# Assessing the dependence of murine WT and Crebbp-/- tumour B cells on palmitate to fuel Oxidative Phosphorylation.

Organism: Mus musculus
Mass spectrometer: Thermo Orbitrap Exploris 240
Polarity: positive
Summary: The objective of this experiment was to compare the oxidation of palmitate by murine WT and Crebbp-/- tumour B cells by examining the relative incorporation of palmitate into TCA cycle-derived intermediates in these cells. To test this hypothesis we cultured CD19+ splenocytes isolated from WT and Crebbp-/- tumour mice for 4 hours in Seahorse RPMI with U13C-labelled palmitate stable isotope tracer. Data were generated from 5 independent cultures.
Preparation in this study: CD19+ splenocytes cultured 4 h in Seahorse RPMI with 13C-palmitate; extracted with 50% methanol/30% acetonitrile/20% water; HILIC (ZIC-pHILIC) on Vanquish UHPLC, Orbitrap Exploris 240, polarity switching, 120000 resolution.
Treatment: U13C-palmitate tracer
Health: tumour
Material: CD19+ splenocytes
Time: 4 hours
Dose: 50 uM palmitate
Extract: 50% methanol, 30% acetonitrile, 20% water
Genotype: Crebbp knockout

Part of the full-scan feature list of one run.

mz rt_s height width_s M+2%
148.054 491 6.9e4 8 -
263.146 491 6.6e4 11 -
228.044 491 6.2e4 6 -
150.061 491 6.1e4 4 -
181.122 491 6.0e4 26 -
76.039 492 8.1e5 8 -
194.031 492 1.3e5 11 -
317.083 492 1.2e5 8 -
131.034 492 1.0e5 6 -
172.049 492 8.7e4 7 -
171.076 492 7.4e4 5 -
334.064 492 7.0e4 5 -
388.197 492 7.0e4 29 -
320.093 492 5.4e4 7 -
102.055 493 1.3e6 9 -
213.095 493 1.1e6 18 -
361.155 493 7.3e5 9 -
86.051 493 5.1e5 8 -
134.063 493 4.4e5 8 -
103.058 493 3.7e5 9 -
362.159 493 3.3e5 10 -
105.065 493 2.3e5 9 -
363.162 493 2.2e5 9 -
178.123 493 2.1e5 81 -
168.069 493 1.7e5 29 -
135.067 493 1.7e5 8 -
394.190 493 1.1e5 30 -
88.058 493 1.1e5 7 -
106.069 493 1.1e5 7 -
297.120 493 9.6e4 5 -
615.262 493 9.2e4 8 -
193.095 493 7.7e4 16 -
158.081 493 7.2e4 30 -
480.114 493 6.6e4 6 -
226.107 493 6.1e4 25 -
531.275 493 6.1e4 6 -
318.086 493 5.8e4 5 -
340.081 493 5.6e4 12 -
505.222 493 5.4e4 13 -
104.062 494 3.9e5 8 -
